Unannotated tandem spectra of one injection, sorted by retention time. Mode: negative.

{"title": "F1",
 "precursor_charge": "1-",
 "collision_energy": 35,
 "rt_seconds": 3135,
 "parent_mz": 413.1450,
 "peak_list": [[209.0732, 100], [194.0789, 18], [179.0542, 8], [353.1749, 6], [371.1910, 5]]}

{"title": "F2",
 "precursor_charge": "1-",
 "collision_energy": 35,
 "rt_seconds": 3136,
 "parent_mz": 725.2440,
 "peak_list": [[367.1877, 100], [339.1666, 7], [205.0833, 6], [327.2452, 6], [223.0238, 5], [309.2272, 4]]}

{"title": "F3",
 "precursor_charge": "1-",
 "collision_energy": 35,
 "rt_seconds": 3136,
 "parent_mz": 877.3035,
 "peak_list": [[567.3031, 100], [309.1735, 40], [747.2922, 27], [859.2471, 26], [601.1976, 21], [568.2594, 19], [275.1380, 13], [748.3751, 6], [860.3066, 6], [257.1375, 6]]}

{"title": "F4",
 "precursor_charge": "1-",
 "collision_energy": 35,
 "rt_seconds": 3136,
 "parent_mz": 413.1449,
 "peak_list": [[209.0418, 100], [194.0867, 18], [179.0981, 7], [353.2330, 4]]}

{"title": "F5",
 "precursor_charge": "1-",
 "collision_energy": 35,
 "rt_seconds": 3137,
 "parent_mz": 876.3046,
 "peak_list": [[567.2997, 100], [566.3318, 90], [831.3195, 70], [309.1091, 56], [832.3385, 47], [858.3530, 46], [599.2300, 46], [746.3093, 43], [857.3290, 40], [308.0682, 29]]}

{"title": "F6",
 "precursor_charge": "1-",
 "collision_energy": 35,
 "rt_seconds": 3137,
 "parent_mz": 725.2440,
 "peak_list": [[367.1436, 100], [368.1633, 16], [339.2073, 6], [327.2399, 6], [223.0659, 6], [205.1148, 5]]}

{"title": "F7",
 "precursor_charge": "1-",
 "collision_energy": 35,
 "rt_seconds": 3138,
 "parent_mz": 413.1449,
 "peak_list": [[209.0262, 100], [194.0202, 17], [179.0804, 8]]}

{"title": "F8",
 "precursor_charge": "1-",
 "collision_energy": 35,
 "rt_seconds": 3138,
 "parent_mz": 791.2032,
 "peak_list": [[747.2888, 100], [746.6855, 18]]}

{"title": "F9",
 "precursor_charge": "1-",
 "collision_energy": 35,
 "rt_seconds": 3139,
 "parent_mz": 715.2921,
 "peak_list": [[567.2847, 100], [697.4525, 18], [566.1921, 16], [670.4088, 13], [696.6240, 6], [671.3195, 6], [274.9787, 4]]}

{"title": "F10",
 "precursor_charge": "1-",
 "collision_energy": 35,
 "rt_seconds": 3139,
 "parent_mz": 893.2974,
 "peak_list": [[583.3869, 100], [875.4020, 77], [307.1160, 31], [309.1822, 23], [275.0977, 18], [582.4068, 15], [874.3663, 14], [745.3809, 13], [863.3383, 11], [599.1768, 8]]}

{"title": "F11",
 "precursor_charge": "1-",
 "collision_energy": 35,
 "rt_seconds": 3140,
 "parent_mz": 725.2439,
 "peak_list": [[367.1642, 100], [368.1578, 14], [339.1592, 7], [223.1250, 4], [205.0458, 4]]}

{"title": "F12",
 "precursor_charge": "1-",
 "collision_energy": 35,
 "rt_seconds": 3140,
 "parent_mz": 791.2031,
 "peak_list": [[747.2087, 100]]}

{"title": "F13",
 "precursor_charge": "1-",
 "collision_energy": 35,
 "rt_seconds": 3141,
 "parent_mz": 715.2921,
 "peak_list": [[567.3010, 100], [670.3858, 19], [566.2840, 18], [697.3925, 14], [671.4280, 5], [696.5173, 5]]}

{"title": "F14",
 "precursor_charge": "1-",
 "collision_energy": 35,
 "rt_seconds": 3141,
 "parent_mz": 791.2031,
 "peak_list": [[748.3011, 100], [747.3318, 58], [746.0724, 5], [773.2612, 5]]}

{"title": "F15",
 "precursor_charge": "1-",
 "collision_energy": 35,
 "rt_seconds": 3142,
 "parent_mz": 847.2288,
 "peak_list": [[803.2595, 100]]}

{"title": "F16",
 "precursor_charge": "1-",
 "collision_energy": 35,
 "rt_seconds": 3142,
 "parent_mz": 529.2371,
 "peak_list": [[399.1614, 100], [511.2838, 22], [253.1453, 11], [311.1150, 9], [216.9594, 7], [193.1078, 6], [173.0407, 6], [485.2798, 6], [219.2459, 6], [353.1970, 4]]}

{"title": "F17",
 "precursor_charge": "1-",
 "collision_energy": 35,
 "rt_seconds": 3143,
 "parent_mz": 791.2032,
 "peak_list": [[747.2235, 100]]}

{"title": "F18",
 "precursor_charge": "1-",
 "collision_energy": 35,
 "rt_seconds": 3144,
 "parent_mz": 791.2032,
 "peak_list": [[748.3221, 100], [747.3113, 71], [746.1417, 5]]}

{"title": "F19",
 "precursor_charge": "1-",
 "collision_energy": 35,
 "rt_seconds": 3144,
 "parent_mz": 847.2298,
 "peak_list": [[803.3021, 100], [802.6547, 12]]}

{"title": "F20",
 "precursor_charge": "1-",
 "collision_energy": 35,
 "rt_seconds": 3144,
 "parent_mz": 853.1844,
 "peak_list": [[809.1658, 100], [687.1920, 13]]}

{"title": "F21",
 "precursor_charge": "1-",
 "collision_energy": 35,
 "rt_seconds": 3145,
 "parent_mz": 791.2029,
 "peak_list": [[747.2878, 100], [748.3060, 48]]}

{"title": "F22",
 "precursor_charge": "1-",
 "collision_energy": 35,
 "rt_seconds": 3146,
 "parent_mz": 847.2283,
 "peak_list": [[803.3027, 100]]}

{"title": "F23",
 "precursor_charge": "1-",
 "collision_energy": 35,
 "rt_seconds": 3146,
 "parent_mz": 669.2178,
 "peak_list": [[311.1676, 100], [339.2598, 13], [327.2680, 10], [325.1401, 7], [417.1709, 5], [651.3527, 5], [309.1867, 4]]}

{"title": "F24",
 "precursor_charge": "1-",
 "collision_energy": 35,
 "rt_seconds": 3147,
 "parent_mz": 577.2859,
 "peak_list": [[531.4854, 100], [283.1449, 19], [373.1245, 7], [533.3248, 7], [559.4678, 6]]}

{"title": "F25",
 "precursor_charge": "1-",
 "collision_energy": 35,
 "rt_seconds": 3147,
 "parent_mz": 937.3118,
 "peak_list": [[893.3610, 100], [918.8105, 59], [625.4736, 35], [806.4627, 33], [889.3278, 33], [859.4784, 26], [503.2036, 26], [802.8846, 25], [545.4866, 24], [757.3109, 24]]}

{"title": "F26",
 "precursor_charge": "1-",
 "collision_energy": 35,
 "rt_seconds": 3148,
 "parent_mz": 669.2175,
 "peak_list": [[311.1011, 100], [327.1476, 10], [339.2195, 10], [309.1319, 7], [325.2564, 6], [639.3466, 5], [651.2282, 5]]}

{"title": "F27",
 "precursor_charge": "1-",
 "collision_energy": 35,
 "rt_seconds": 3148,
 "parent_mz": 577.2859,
 "peak_list": [[531.3792, 100], [283.2230, 16], [533.3996, 15], [431.3664, 4]]}

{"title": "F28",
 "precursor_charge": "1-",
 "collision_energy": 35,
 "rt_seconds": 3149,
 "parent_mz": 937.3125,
 "peak_list": [[919.4625, 100], [912.7427, 92], [892.8565, 90], [813.5206, 88], [309.1860, 59], [469.1114, 47], [628.4291, 44], [761.2960, 44], [869.9348, 39], [801.0696, 38]]}

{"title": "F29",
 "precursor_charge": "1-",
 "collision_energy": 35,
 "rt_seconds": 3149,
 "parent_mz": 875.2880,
 "peak_list": [[599.2283, 100], [857.3231, 83], [745.3038, 80], [858.2937, 35], [746.3611, 31], [567.3651, 23], [600.3207, 23], [309.1409, 20], [275.0823, 17], [831.3278, 17]]}

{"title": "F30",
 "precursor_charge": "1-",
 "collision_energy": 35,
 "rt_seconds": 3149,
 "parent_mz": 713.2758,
 "peak_list": [[669.3498, 100], [668.4479, 15], [565.2794, 9], [695.4196, 8], [309.1238, 6], [275.1396, 6], [694.7398, 5], [651.2947, 4]]}

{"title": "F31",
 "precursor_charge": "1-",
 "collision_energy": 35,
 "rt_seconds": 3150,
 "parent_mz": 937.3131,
 "peak_list": [[893.2322, 100], [901.3002, 57], [595.4803, 49], [919.3805, 35], [513.4789, 29], [890.1155, 25], [309.1764, 23], [848.1091, 22], [491.1649, 22], [913.8067, 20]]}

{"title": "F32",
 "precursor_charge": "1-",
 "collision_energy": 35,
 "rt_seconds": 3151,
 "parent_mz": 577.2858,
 "peak_list": [[531.3212, 100], [559.1644, 20], [283.1622, 20], [533.1851, 7], [267.9715, 7], [373.1632, 6], [413.3362, 6]]}

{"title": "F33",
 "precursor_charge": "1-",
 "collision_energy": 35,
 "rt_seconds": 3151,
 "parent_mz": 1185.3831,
 "peak_list": [[855.2804, 100], [843.3862, 89], [827.3309, 59], [395.2849, 56], [873.3994, 45], [497.2682, 30], [725.3751, 25], [437.2993, 15], [683.2548, 13], [1167.3391, 13]]}

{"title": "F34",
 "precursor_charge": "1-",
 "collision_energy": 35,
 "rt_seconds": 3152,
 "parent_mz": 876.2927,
 "peak_list": [[599.2233, 100], [745.2596, 80], [857.2764, 70], [746.3143, 29], [600.2165, 28], [309.1190, 25], [858.3426, 23], [567.2910, 19], [729.1505, 18], [831.2936, 16]]}

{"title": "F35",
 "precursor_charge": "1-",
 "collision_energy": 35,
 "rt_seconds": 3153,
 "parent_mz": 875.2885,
 "peak_list": [[745.3077, 100], [599.4188, 93], [857.3945, 84], [598.8092, 52], [856.3326, 23], [729.5128, 22], [309.1572, 21], [744.4462, 20], [275.1949, 15], [567.3303, 15]]}

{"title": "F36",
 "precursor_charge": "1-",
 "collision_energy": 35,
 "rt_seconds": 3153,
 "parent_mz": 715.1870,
 "peak_list": [[547.2563, 100], [415.3034, 31], [271.0905, 30], [565.2560, 24], [670.3828, 11], [433.2645, 9], [567.3401, 7], [671.2713, 6], [566.2800, 6], [697.3223, 4]]}

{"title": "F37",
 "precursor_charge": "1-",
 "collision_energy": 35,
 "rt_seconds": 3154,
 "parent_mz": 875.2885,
 "peak_list": [[599.2188, 100], [745.2735, 75], [857.3138, 66], [858.3079, 36], [746.2551, 25], [600.2457, 23], [309.1191, 21], [567.2661, 18], [275.0518, 16], [831.3521, 16]]}

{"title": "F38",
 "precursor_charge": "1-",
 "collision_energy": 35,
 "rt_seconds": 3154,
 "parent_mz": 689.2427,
 "peak_list": [[666.8384, 100], [526.5557, 81], [645.3135, 55], [525.5712, 50], [671.3441, 46], [567.3080, 22], [513.4745, 22], [627.5142, 15], [665.4722, 14], [653.2973, 13]]}

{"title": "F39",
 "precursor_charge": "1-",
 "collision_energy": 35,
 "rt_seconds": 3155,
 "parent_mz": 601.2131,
 "peak_list": [[519.3672, 100], [343.3298, 13], [457.3510, 11], [329.2787, 7]]}

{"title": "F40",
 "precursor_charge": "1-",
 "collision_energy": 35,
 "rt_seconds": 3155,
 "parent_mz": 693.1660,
 "peak_list": [[563.3676, 100], [648.3727, 59], [675.2674, 52], [497.5458, 47], [649.3128, 38], [661.2031, 33], [533.2234, 28], [457.3146, 26], [626.2212, 26], [637.2264, 24]]}

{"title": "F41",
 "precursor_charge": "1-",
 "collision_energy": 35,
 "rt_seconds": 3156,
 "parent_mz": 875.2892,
 "peak_list": [[599.2490, 100], [857.3219, 93], [745.3580, 92], [598.3589, 31], [856.4836, 26], [567.4890, 24], [813.3912, 17], [309.2043, 17], [275.2419, 17], [831.2359, 16]]}

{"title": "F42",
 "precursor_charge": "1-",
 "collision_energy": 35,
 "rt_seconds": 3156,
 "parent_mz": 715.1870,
 "peak_list": [[547.2510, 100], [271.0780, 37], [415.2622, 31], [565.2609, 26], [433.2478, 9], [579.2931, 8], [567.3359, 6], [671.2601, 5], [670.3226, 5]]}

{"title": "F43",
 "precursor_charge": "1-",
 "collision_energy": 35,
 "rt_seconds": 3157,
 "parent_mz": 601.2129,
 "peak_list": [[519.3286, 100], [343.3431, 11], [457.2329, 11], [329.1323, 6]]}

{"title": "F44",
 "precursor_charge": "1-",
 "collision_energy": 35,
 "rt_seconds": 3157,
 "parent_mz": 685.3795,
 "peak_list": [[523.4194, 100], [522.4149, 17], [477.4352, 12]]}

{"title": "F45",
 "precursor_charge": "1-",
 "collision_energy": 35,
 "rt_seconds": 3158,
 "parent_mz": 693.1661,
 "peak_list": [[563.2903, 100], [649.2468, 55], [648.1926, 48], [516.5886, 41], [465.2094, 36], [497.3706, 34], [675.3242, 27], [395.0849, 27], [663.3928, 27], [657.5740, 25]]}

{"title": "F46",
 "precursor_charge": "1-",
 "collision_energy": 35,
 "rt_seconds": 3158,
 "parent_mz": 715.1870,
 "peak_list": [[547.2648, 100], [271.1666, 34], [415.2354, 28], [565.2416, 26], [579.3511, 9], [433.2054, 8], [671.2109, 7], [567.2304, 5]]}

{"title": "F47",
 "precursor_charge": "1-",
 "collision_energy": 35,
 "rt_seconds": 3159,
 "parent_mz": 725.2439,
 "peak_list": [[367.1656, 100], [368.2739, 13], [339.2176, 7], [327.1707, 6], [223.0599, 6], [205.0925, 4]]}

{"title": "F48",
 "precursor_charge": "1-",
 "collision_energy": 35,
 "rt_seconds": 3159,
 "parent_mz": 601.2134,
 "peak_list": [[519.2894, 100], [343.2487, 13], [457.2838, 6], [329.2143, 4], [501.1762, 4]]}

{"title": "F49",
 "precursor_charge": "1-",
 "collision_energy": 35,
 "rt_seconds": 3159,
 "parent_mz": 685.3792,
 "peak_list": [[523.4570, 100], [522.6175, 24], [477.4036, 13]]}

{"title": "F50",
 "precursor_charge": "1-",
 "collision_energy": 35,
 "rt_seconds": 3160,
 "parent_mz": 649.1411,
 "peak_list": [[473.4250, 100], [589.3414, 43], [605.1459, 36], [607.2011, 21], [313.2453, 19], [631.3516, 19], [587.5842, 5], [455.4857, 5], [588.7125, 4]]}

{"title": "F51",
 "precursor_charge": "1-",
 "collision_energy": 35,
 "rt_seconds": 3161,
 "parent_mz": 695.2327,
 "peak_list": [[337.1395, 100], [339.1971, 7], [327.2205, 5], [309.1972, 4]]}

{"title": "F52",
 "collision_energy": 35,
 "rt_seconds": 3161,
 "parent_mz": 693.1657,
 "peak_list": [[563.3396, 100], [649.2858, 67], [648.2542, 48], [465.3694, 43], [457.2488, 35], [678.2999, 33], [607.0319, 31], [675.4006, 29], [641.4584, 24], [575.4720, 24]]}

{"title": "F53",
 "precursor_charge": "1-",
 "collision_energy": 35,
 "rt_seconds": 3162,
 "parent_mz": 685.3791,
 "peak_list": [[523.4013, 100], [522.4378, 12], [477.5085, 11]]}

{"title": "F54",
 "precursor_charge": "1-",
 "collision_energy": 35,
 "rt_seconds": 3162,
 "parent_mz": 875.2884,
 "peak_list": [[599.3074, 100], [745.3307, 70], [857.2304, 60], [831.3143, 41], [856.2058, 25], [567.4099, 17], [275.2032, 15], [309.2518, 14], [744.1423, 11], [421.2090, 11]]}

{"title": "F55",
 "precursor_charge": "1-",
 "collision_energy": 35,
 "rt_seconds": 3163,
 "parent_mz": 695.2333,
 "peak_list": [[337.1683, 100], [339.2033, 10], [327.2367, 6]]}

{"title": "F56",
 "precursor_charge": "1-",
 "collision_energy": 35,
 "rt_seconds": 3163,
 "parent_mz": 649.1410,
 "peak_list": [[473.3845, 100], [589.2833, 24], [605.3116, 19], [631.4062, 17], [313.1928, 11], [607.1911, 6], [587.4778, 5]]}

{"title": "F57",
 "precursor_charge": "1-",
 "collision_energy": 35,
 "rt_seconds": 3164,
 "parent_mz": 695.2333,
 "peak_list": [[337.1415, 100], [338.1432, 17], [339.2494, 7], [327.2255, 7]]}

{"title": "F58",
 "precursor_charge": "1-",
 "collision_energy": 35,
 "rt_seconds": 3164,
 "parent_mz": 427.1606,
 "peak_list": [[223.1782, 100], [208.0664, 31], [383.2042, 19], [381.2769, 17], [409.1068, 13], [323.0701, 6], [192.9579, 6], [369.3119, 4]]}

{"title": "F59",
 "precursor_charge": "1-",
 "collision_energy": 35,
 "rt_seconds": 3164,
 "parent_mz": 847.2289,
 "peak_list": [[803.3021, 100], [804.4396, 34]]}

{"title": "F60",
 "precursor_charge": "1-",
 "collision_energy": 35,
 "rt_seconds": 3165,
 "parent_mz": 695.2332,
 "peak_list": [[337.1299, 100], [339.2107, 9], [327.2557, 5]]}

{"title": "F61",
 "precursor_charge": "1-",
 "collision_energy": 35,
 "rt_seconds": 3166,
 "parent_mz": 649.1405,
 "peak_list": [[473.3654, 100], [589.3003, 24], [605.2966, 20], [631.3457, 18], [313.2335, 6], [607.2706, 6], [587.3625, 6], [455.3923, 6]]}

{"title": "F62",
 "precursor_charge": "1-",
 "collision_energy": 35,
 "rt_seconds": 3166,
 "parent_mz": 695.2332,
 "peak_list": [[337.1269, 100], [338.1022, 23], [339.1985, 8], [327.2255, 8]]}

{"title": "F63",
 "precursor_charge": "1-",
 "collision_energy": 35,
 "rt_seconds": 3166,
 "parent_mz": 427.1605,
 "peak_list": [[223.1403, 100], [381.1939, 8], [383.2406, 8], [409.3385, 7], [208.1020, 7], [279.1719, 6], [331.1177, 5]]}

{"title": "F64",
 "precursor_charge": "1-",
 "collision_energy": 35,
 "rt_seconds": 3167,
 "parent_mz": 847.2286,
 "peak_list": [[803.3248, 100], [804.3639, 31]]}

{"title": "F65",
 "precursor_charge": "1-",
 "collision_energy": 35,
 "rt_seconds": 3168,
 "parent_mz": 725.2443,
 "peak_list": [[367.1393, 100], [339.2632, 8], [681.2293, 7], [327.1943, 6], [223.0181, 5], [205.1142, 5]]}

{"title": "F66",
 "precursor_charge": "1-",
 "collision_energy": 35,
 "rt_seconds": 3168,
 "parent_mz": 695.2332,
 "peak_list": [[337.1635, 100], [338.1531, 17], [339.1954, 7], [327.1819, 6]]}

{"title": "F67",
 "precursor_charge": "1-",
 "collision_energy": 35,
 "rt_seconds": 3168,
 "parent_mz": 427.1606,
 "peak_list": [[223.0939, 100], [208.0036, 14], [383.4663, 13], [409.1927, 6], [224.7516, 4], [381.3065, 4]]}

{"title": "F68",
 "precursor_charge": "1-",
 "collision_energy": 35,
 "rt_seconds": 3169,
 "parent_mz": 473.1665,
 "peak_list": [[269.1557, 100], [267.9912, 19], [241.0479, 16], [223.2136, 16], [413.2428, 13], [454.9680, 7], [429.1074, 5], [427.4508, 5], [428.4135, 4]]}

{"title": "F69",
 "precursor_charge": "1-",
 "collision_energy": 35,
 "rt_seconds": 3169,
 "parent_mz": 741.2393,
 "peak_list": [[697.1927, 100], [623.4266, 51], [723.0580, 35], [565.3831, 33], [407.1118, 30], [695.3300, 24], [309.2213, 20], [545.3303, 19], [641.3237, 18], [269.2236, 16]]}

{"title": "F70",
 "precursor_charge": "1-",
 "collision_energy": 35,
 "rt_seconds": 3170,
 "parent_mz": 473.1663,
 "peak_list": [[269.1643, 100], [268.0765, 27], [241.1776, 27], [455.0845, 23], [412.9435, 20], [428.0316, 14], [223.1690, 12], [387.1849, 10], [426.7899, 9], [377.2478, 8]]}

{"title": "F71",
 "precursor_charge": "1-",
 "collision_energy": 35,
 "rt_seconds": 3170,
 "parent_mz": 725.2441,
 "peak_list": [[367.2015, 100], [681.4694, 10], [339.2136, 9], [222.9809, 8], [515.3060, 8], [327.2237, 8], [680.6610, 7], [710.3624, 5], [205.1593, 4]]}

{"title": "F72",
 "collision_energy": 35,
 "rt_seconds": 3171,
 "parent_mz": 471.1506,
 "peak_list": [[453.1916, 100], [425.2066, 57], [343.1289, 35], [435.1052, 29], [354.9533, 25], [385.2282, 22], [351.3212, 22], [427.8211, 15], [329.1655, 12], [369.4321, 11]]}

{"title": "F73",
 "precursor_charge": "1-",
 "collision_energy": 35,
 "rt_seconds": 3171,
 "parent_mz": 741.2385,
 "peak_list": [[697.2867, 100], [623.3859, 36], [723.3524, 33], [605.1828, 23], [275.0463, 20], [575.3297, 18], [407.3179, 17], [655.0499, 15], [679.1959, 13], [579.2874, 11]]}

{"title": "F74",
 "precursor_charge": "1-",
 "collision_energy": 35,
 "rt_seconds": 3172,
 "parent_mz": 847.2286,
 "peak_list": [[803.3178, 100], [804.3658, 72]]}

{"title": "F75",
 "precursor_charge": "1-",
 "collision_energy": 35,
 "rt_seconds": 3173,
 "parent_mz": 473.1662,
 "peak_list": [[269.0629, 100], [311.0833, 14], [268.1078, 13], [455.1714, 11], [223.0050, 9], [413.2846, 9], [270.2860, 9], [249.1058, 8], [411.4198, 7], [353.2827, 6]]}

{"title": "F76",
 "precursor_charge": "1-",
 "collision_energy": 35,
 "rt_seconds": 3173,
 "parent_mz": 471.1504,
 "peak_list": [[343.0507, 100], [425.2514, 88], [453.2865, 76], [341.2888, 59], [427.3609, 52], [351.2122, 51], [443.4421, 45], [409.0077, 35], [429.2870, 27], [435.2255, 24]]}

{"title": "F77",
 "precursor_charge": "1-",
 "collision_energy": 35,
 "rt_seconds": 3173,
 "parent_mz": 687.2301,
 "peak_list": [[643.1332, 100], [521.3289, 62], [524.5336, 18], [523.5261, 16], [525.6146, 6], [669.5070, 6], [601.1826, 5], [487.2928, 5]]}

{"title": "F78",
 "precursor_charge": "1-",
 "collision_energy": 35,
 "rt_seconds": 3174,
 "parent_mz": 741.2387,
 "peak_list": [[697.2077, 100], [723.2345, 42], [681.4359, 26], [705.3391, 25], [417.3109, 24], [605.2042, 20], [655.3738, 19], [679.0580, 18], [623.1403, 17], [545.4835, 16]]}

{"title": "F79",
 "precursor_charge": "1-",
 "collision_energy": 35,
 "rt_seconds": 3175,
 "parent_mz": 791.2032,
 "peak_list": [[747.2430, 100], [546.1280, 8], [759.1750, 7], [588.3174, 5], [773.3477, 5], [771.9706, 5]]}

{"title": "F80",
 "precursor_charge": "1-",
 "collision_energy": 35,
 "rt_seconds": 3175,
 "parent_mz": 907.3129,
 "peak_list": [[631.1960, 100], [889.3192, 45], [777.3635, 44], [599.3188, 29], [309.2095, 18], [888.2296, 14], [776.3031, 13], [875.3501, 12], [275.2023, 10], [597.3981, 7]]}

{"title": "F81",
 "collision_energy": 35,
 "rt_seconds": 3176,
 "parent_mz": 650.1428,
 "peak_list": [[473.3264, 100], [606.2566, 42], [474.3174, 25], [605.2286, 16], [631.4031, 14], [589.3765, 8], [561.1492, 8], [470.1508, 6], [487.5049, 5], [314.1584, 5]]}

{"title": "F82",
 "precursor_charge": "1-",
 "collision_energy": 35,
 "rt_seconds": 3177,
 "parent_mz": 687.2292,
 "peak_list": [[643.1697, 100], [521.3253, 87], [524.5690, 12], [523.9383, 7], [487.2246, 7], [601.1838, 4], [564.9597, 4], [507.3298, 4]]}

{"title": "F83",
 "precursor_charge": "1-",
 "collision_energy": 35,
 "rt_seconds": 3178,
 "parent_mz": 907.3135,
 "peak_list": [[631.3790, 100], [889.2166, 89], [777.3629, 71], [599.2787, 43], [309.1562, 27], [630.5410, 26], [888.2561, 24], [875.4140, 18], [776.4428, 17], [275.1015, 16]]}

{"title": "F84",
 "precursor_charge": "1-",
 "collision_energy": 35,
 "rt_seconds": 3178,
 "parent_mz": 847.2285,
 "peak_list": [[803.3039, 100], [828.3211, 4]]}

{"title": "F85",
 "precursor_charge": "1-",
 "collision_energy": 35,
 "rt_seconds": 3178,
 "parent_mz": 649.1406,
 "peak_list": [[606.3375, 100], [473.4875, 85], [474.4551, 63], [589.2567, 35], [605.6606, 32], [631.5027, 19], [312.9891, 16], [564.3188, 14], [597.0544, 12], [590.3697, 11]]}

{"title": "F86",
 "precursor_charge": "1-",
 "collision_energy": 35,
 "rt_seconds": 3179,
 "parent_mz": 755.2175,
 "peak_list": [[711.2272, 100], [737.4078, 45], [551.3045, 36], [309.3657, 29], [671.5309, 28], [547.5778, 26], [669.6660, 23], [693.2256, 22], [675.3871, 22], [732.4626, 20]]}

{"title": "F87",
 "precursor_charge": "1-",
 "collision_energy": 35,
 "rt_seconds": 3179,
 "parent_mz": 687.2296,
 "peak_list": [[643.2397, 100], [521.1880, 64], [524.4376, 18], [275.1107, 10], [669.2800, 9], [311.0826, 8], [525.4741, 8], [665.3572, 8], [487.4506, 6], [567.1889, 5]]}

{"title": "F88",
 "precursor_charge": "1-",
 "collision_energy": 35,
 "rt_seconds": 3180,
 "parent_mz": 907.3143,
 "peak_list": [[631.2930, 100], [889.4260, 68], [777.3826, 58], [309.1720, 34], [630.3666, 25], [599.2091, 21], [888.4412, 20], [875.4634, 19], [275.1449, 17], [597.3109, 16]]}

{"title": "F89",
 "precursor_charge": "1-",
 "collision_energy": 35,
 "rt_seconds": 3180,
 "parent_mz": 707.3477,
 "peak_list": [[531.3994, 100], [689.4144, 68], [495.3668, 28], [457.4404, 19], [633.4811, 9], [671.5189, 7]]}

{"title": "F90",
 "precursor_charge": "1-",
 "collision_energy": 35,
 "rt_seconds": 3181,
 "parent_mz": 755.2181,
 "peak_list": [[711.2482, 100], [675.1981, 34], [710.5631, 17], [667.5511, 15], [737.3608, 15], [683.7086, 14], [545.2852, 14], [579.5182, 14], [709.0970, 12], [381.0944, 10]]}

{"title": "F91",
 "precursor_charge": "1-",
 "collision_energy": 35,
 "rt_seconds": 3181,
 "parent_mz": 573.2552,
 "peak_list": [[529.2537, 100], [397.3290, 33], [555.1473, 23], [527.2292, 22], [257.0670, 19], [487.1642, 18], [512.2891, 15], [505.5080, 14], [367.9050, 14], [453.3014, 12]]}

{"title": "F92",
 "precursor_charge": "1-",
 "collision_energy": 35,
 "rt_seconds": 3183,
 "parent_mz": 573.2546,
 "peak_list": [[529.4336, 100], [527.4645, 65], [555.2377, 46], [528.7692, 45], [391.3347, 33], [334.9789, 26], [487.4832, 23], [501.2471, 23], [543.3286, 20], [531.5068, 20]]}

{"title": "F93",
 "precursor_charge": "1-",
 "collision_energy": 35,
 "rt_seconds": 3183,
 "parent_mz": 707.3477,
 "peak_list": [[531.4166, 100], [689.4431, 68], [495.4894, 36], [457.3867, 17], [633.4120, 10], [671.4788, 10]]}

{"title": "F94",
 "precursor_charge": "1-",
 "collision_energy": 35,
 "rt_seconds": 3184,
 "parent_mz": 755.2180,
 "peak_list": [[711.6854, 100], [710.7709, 90], [719.2206, 70], [625.3409, 66], [737.3732, 57], [709.2758, 34], [463.4036, 29], [309.2275, 27], [551.2488, 26], [545.2871, 26]]}

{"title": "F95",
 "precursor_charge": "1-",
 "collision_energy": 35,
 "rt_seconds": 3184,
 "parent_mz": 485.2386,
 "peak_list": [[439.1793, 100], [467.3936, 91], [441.3681, 57], [397.2942, 42], [405.0641, 38], [456.3000, 36], [447.2451, 32], [224.0123, 31], [411.7835, 31], [468.3593, 31]]}

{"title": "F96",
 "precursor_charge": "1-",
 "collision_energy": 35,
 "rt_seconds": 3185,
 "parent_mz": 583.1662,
 "peak_list": [[539.1362, 100], [551.3129, 45], [565.2817, 12], [435.3198, 10], [399.2645, 9], [561.0558, 9], [273.2920, 7], [523.1775, 7], [444.3775, 6], [255.0845, 6]]}

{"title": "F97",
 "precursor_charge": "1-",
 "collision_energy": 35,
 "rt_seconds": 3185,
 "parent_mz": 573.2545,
 "peak_list": [[529.3044, 100], [555.2592, 67], [487.4398, 21], [393.2831, 19], [527.6475, 18], [501.2443, 17], [311.0893, 16], [495.5708, 15], [558.2360, 14], [399.0999, 13]]}

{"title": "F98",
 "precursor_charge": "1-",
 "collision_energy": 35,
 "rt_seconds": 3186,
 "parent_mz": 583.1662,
 "peak_list": [[551.3613, 100], [540.0623, 94], [552.4713, 47], [309.2324, 23], [435.1925, 23], [498.3412, 16], [490.1627, 11], [574.9459, 10], [274.0242, 10], [453.2797, 10]]}

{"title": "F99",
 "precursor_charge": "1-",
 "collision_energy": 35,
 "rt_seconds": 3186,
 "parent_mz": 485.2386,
 "peak_list": [[467.5154, 100], [314.9720, 60], [438.8841, 52], [405.1985, 45], [448.4477, 33], [276.3159, 32], [449.2528, 27], [469.5244, 25], [440.8188, 22], [407.2616, 21]]}

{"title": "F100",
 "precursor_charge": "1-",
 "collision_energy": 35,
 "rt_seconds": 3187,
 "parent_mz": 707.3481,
 "peak_list": [[531.4680, 100], [689.3964, 75], [495.4326, 32], [457.4594, 15], [671.4772, 12], [633.4125, 11], [663.3908, 4]]}

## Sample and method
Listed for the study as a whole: Petroselinum crispum, blank sample
Instrument: LTQ-FT (Thermo Fisher Scientific)
Sample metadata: organism: Petroselinum crispum; treatment: cultivation shelf grown, 15N labeled; cultivar: Paramount; tissue: root
Study: LC-MS analysis of parsley
